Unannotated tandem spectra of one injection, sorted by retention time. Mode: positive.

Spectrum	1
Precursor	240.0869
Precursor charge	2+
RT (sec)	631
m/e	Abund
55.0551	12
59.0500	2
83.0498	3
84.0818	2
101.0602	19
112.0397	27
140.0344	100
240.0860	19
$$$$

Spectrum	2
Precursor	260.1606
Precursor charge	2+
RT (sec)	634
m/e	Abund
55.0551	2
56.0504	4
83.0498	3
84.0815	73
86.0607	7
90.0556	5
114.0552	10
129.1024	35
130.0864	37
132.0769	15
147.1128	60
218.1504	2
242.1506	4
260.1607	100
$$$$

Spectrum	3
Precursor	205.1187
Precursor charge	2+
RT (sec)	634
m/e	Abund
58.0661	8
68.0502	32
82.0658	29
88.0400	40
100.0762	32
110.0604	8
114.0669	8
115.0701	9
128.0708	82
141.1023	11
142.0866	11
170.0815	8
187.1079	100
205.1183	31
$$$$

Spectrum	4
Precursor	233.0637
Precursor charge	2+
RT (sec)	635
m/e	Abund
55.0550	1
72.0817	16
77.9375	2
78.1758	2
84.0814	2
86.3560	2
95.0610	2
107.8747	2
108.0684	2
137.0710	1
181.6366	1
197.0927	2
215.1041	4
233.0634	100
$$$$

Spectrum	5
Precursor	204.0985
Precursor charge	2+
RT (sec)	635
m/e	Abund
84.0451	11
84.0816	4
98.0603	6
114.0666	100
130.0501	16
131.0902	3
140.0708	5
144.0656	4
148.0606	5
158.0811	5
158.1181	4
168.0659	4
186.0760	4
204.0997	43
$$$$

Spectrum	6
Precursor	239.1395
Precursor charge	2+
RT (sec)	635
m/e	Abund
56.0504	3
57.0708	1
67.0551	4
84.0815	45
85.0656	3
92.0505	1
109.0765	8
110.0604	38
130.0864	25
131.2467	1
153.0878	1
193.1339	4
194.1175	3
239.1391	100
$$$$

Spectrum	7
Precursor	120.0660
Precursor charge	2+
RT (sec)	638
m/e	Abund
56.0504	45
74.0608	100
102.0554	19
120.0657	11
$$$$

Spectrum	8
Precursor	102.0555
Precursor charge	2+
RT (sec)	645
m/e	Abund
56.0504	100
84.0450	7
102.0554	15
$$$$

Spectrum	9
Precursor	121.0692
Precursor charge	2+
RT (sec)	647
m/e	Abund
54.1276	3
56.0504	20
57.0537	60
58.0378	3
74.0608	36
75.0641	100
78.5141	2
78.5681	3
85.7563	2
85.7731	2
85.8739	3
86.3658	2
103.0588	40
121.0695	10
$$$$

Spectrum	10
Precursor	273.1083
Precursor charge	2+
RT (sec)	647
m/e	Abund
95.0610	11
96.0689	6
141.0660	100
227.1226	5
273.1060	13
$$$$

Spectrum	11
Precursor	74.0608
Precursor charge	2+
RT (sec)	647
m/e	Abund
56.0504	93
57.0344	41
74.0608	100
85.7162	2
$$$$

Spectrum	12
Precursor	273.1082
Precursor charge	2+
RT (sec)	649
m/e	Abund
95.0609	11
96.0689	7
141.0659	100
227.1221	3
273.1080	17
$$$$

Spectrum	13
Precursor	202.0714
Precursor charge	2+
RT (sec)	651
m/e	Abund
55.0187	5
68.0503	20
84.0451	29
86.0971	8
93.0705	2
94.0657	2
96.0451	4
114.0554	20
120.0814	14
142.0500	55
166.0861	5
184.0606	100
184.0968	11
202.0705	7
$$$$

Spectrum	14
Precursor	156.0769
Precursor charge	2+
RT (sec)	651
m/e	Abund
56.0504	2
82.0532	5
83.0610	16
93.0453	10
95.0609	7
110.0717	100
156.0769	36
$$$$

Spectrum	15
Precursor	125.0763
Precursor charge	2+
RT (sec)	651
m/e	Abund
60.0574	68
78.0679	100
89.0555	4
107.0659	28
125.0766	10
$$$$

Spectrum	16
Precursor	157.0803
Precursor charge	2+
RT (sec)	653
m/e	Abund
83.0565	2
83.0613	7
84.0584	2
84.0643	13
93.0451	3
94.0486	10
96.0642	6
110.0717	23
111.0754	100
157.0807	48
$$$$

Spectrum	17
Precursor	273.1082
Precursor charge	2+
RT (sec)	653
m/e	Abund
95.0610	11
96.0689	7
141.0659	100
227.1218	3
$$$$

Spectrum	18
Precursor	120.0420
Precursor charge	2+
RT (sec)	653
m/e	Abund
56.0504	55
57.0343	4
74.0608	100
84.0451	5
102.0555	30
$$$$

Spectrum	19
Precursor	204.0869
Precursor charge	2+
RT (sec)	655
m/e	Abund
55.0187	8
69.0343	5
84.0452	9
86.0607	100
87.0447	15
98.0606	19
101.0239	6
104.0709	5
140.0707	63
144.0656	29
158.0812	10
168.0656	70
186.0762	64
204.0869	13
$$$$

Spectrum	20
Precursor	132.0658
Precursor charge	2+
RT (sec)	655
m/e	Abund
58.0660	3
68.0503	40
69.0707	6
86.0607	100
86.0971	47
90.0556	5
114.0551	2
114.0918	6
132.0659	58
$$$$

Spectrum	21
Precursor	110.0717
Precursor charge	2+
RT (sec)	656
m/e	Abund
56.0503	8
81.0455	4
82.0532	3
83.0611	47
93.0453	33
110.0717	100
$$$$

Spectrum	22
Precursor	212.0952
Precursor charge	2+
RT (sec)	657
m/e	Abund
58.0660	5
59.0500	1
72.0816	4
88.0763	1
90.0922	3
123.0113	3
168.0696	1
195.0768	2
212.0953	100
$$$$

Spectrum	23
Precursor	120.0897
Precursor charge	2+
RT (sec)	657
m/e	Abund
56.0504	62
57.0344	5
74.0608	100
84.0451	5
102.0555	27
$$$$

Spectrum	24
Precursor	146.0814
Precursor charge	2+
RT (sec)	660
m/e	Abund
55.0552	35
72.0817	11
80.0503	8
81.0344	40
82.0659	64
83.0497	21
86.0606	19
87.0445	25
100.0761	30
110.0602	21
111.0445	24
128.0708	59
129.0544	24
146.0811	100
$$$$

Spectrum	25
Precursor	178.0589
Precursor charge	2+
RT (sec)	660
m/e	Abund
54.1337	3
78.3664	3
78.3814	3
78.4405	3
81.9926	3
85.6810	3
89.6839	3
89.7118	3
102.0556	3
118.0499	11
132.0661	14
133.0374	9
160.0973	3
178.0585	100
$$$$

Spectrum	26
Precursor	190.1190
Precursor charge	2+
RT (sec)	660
m/e	Abund
69.0342	5
70.0659	48
84.0815	56
88.0398	15
113.0713	15
127.0869	15
129.1026	13
130.0502	12
130.0864	21
147.1128	7
148.0603	6
172.0605	25
173.0921	100
190.1189	19
$$$$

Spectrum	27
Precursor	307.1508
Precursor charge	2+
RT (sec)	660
m/e	Abund
61.0292	3
68.0504	3
84.0813	4
107.0607	13
108.0687	3
121.0762	15
133.0756	3
135.0917	5
163.0866	3
181.0973	3
199.1076	8
271.1277	3
289.1392	49
307.1499	100
$$$$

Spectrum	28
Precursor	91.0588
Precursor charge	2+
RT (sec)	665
m/e	Abund
58.9404	6
72.4193	6
75.3800	6
75.5284	6
75.5566	5
77.9496	7
78.8483	7
78.8782	7
82.3919	9
86.1731	6
86.1798	6
91.0589	100
99.2469	6
107.8907	6
$$$$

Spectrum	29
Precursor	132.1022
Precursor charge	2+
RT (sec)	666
m/e	Abund
68.0503	40
69.0706	5
86.0607	100
86.0971	52
90.0555	20
114.0552	3
132.1016	6
$$$$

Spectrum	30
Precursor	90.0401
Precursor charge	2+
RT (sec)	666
m/e	Abund
64.1977	67
66.7737	73
70.7008	91
72.4467	94
72.4583	84
72.4790	100
75.6016	81
78.7693	79
86.3243	67
88.4868	67
94.3950	76
96.2296	84
99.0016	70
107.8828	77
$$$$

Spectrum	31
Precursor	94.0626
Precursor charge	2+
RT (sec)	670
m/e	Abund
71.8177	66
78.1812	79
78.1872	66
78.1985	85
78.2729	64
78.2866	74
81.7123	98
85.4609	80
85.4944	83
86.3664	80
89.4814	75
89.5331	66
94.0633	100
98.4312	70
$$$$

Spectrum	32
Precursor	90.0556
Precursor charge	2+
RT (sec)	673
m/e	Abund
75.6990	4
79.0153	4
79.0234	5
79.0760	5
79.0819	5
82.4643	5
82.4755	4
86.3591	4
86.3759	5
86.4360	4
90.0556	100
94.8336	5
104.4895	4
109.9206	4
$$$$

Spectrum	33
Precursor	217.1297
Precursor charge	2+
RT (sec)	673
m/e	Abund
60.0565	2
70.0659	32
71.0498	4
72.0816	3
74.0246	3
112.0872	4
113.0712	4
115.0868	5
116.0709	4
157.0970	8
158.0808	19
175.1202	6
200.1030	14
217.1296	100
$$$$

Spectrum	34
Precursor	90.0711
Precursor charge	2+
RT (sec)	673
m/e	Abund
72.0816	100
$$$$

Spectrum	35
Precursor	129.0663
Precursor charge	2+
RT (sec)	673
m/e	Abund
56.0503	5
83.0611	100
129.0660	40
$$$$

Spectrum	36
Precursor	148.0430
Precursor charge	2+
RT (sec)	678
m/e	Abund
70.0295	7
74.0067	10
84.0448	3
86.0606	2
88.0400	100
102.0011	3
120.0115	6
130.0861	3
148.0430	12
$$$$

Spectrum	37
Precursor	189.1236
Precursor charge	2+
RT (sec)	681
m/e	Abund
56.0503	4
67.0550	3
84.0815	100
85.0655	2
88.0399	3
101.1078	4
126.0916	9
129.1025	64
130.0864	17
147.1130	14
153.1024	6
171.1129	7
172.0969	9
189.1235	57
$$$$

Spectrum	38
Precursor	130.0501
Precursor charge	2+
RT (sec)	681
m/e	Abund
56.0504	5
84.0451	100
84.0814	4
130.0500	27
$$$$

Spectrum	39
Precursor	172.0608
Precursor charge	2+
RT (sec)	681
m/e	Abund
56.0504	5
84.0451	67
102.0555	18
126.0551	4
130.0500	100
131.0536	3
144.0661	3
154.0499	2
172.0599	5
$$$$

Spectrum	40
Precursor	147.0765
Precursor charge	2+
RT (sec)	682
m/e	Abund
56.0504	6
84.0451	100
88.0398	2
101.0715	7
102.0556	4
130.0501	98
147.0763	11
$$$$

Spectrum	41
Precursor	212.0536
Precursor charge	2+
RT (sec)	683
m/e	Abund
58.0660	49
59.0502	10
72.0816	40
88.0764	14
90.0919	28
112.0397	23
123.0112	29
140.0343	28
168.0688	8
194.0441	6
212.0547	100
$$$$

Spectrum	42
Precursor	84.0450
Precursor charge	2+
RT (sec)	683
m/e	Abund
56.0503	40
69.3483	2
69.3657	2
72.3040	2
72.4249	2
75.3950	2
75.5406	1
78.6593	2
82.2182	2
82.2455	2
82.4119	2
84.0451	100
86.2019	2
96.2361	2
$$$$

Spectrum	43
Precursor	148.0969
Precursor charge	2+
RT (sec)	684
m/e	Abund
68.0504	3
70.0295	7
74.0067	10
84.0451	16
85.0483	6
86.0607	7
88.0400	100
94.0655	2
102.0553	4
120.0118	7
130.0500	5
130.0863	8
131.0534	7
148.0969	23
$$$$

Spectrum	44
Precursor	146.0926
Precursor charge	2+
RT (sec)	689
m/e	Abund
60.0565	8
69.0343	4
72.0817	1
86.0607	31
87.0447	40
104.0710	11
111.0555	4
128.0709	2
128.0818	9
129.0659	3
146.0925	100
$$$$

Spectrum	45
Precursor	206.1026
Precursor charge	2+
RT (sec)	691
m/e	Abund
55.0187	2
60.0452	4
68.0499	2
80.0503	5
106.0654	2
110.0605	4
122.0603	6
124.0759	2
134.0600	2
140.0708	3
152.0708	3
170.0815	11
188.0918	15
206.1024	100
$$$$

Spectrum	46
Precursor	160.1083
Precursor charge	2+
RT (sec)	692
m/e	Abund
55.0551	12
56.0504	1
59.0501	3
60.0564	4
72.0817	2
75.9548	1
79.2930	1
82.0658	3
83.0498	3
100.0762	20
101.0603	24
118.0864	3
142.0865	3
160.1084	100
$$$$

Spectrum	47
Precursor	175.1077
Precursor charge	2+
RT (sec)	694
m/e	Abund
56.0504	37
68.0503	15
70.0659	10
83.0611	42
84.0451	100
85.0290	6
102.0555	8
111.0557	25
115.0868	15
129.0660	45
130.0500	43
139.0503	6
157.0609	92
158.0814	5
$$$$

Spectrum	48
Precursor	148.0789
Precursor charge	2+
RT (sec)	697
m/e	Abund
56.0504	9
84.0451	100
85.0291	2
102.0555	30
130.0501	29
$$$$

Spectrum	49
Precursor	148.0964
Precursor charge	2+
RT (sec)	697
m/e	Abund
56.0504	6
84.0451	100
85.0290	2
102.0554	33
130.0500	36
148.0969	5
$$$$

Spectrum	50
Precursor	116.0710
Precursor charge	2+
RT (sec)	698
m/e	Abund
70.0659	100
72.0451	13
98.0606	4
116.0710	31
$$$$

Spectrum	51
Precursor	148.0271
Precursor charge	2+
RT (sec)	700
m/e	Abund
56.0504	7
84.0451	100
102.0555	30
130.0500	32
$$$$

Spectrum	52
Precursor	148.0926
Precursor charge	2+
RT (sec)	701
m/e	Abund
56.0503	12
84.0450	100
102.0554	24
130.0501	27
$$$$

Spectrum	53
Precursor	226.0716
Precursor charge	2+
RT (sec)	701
m/e	Abund
56.0504	6
57.0343	3
57.0538	4
67.0550	5
84.0451	5
84.0815	83
85.0290	30
85.0847	65
96.0449	100
97.0483	17
130.0864	54
131.0339	8
131.0901	54
226.0710	87
$$$$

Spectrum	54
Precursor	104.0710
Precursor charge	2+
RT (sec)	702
m/e	Abund
58.0661	3
68.0504	3
69.0343	27
86.0607	28
87.0447	100
104.0710	9
$$$$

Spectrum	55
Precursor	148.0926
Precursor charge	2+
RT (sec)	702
m/e	Abund
56.0503	7
84.0451	100
85.0292	2
102.0555	34
130.0500	36
$$$$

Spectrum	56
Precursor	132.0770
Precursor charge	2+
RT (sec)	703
m/e	Abund
60.0565	12
69.0706	8
72.0452	11
72.0564	48
84.0451	19
86.0491	10
86.0610	6
86.0971	93
90.0555	31
96.0811	6
114.0665	21
114.0917	7
115.0506	14
132.0769	100
$$$$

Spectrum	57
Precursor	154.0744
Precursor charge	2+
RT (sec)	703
m/e	Abund
60.0574	11
89.0555	100
107.0658	35
136.0638	37
154.0739	15
$$$$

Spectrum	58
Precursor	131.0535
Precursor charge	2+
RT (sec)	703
m/e	Abund
56.0504	3
57.0536	3
71.0133	3
84.0451	29
85.0291	19
85.0483	100
131.0537	28
$$$$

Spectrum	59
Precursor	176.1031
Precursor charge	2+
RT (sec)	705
m/e	Abund
70.0660	25
71.0499	23
71.0692	17
84.0451	21
84.0645	14
85.0484	36
115.0870	16
116.0906	31
130.0697	21
130.0984	28
131.0536	19
158.0651	52
159.0857	23
176.1027	100
$$$$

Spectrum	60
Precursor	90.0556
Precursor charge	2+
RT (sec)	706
m/e	Abund
57.2951	2
61.0293	5
72.0452	54
72.0815	27
72.4168	3
75.5273	4
75.6224	2
78.7977	3
78.8481	4
79.0656	2
82.3874	3
86.1395	3
86.1759	3
90.0556	100
$$$$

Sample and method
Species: Homo sapiens
Instrument: Thermo Q Exactive HF hybrid Orbitrap
Study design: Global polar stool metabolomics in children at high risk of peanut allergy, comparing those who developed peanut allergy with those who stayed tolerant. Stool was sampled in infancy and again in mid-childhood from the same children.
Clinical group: not peanut allergic (tolerant)
Material: feces
This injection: chromatography: HILIC; SeQuant ZIC-pHILIC (150 x 2.1 mm,5um); allergic infant: Tolerant 8 yrs
Study: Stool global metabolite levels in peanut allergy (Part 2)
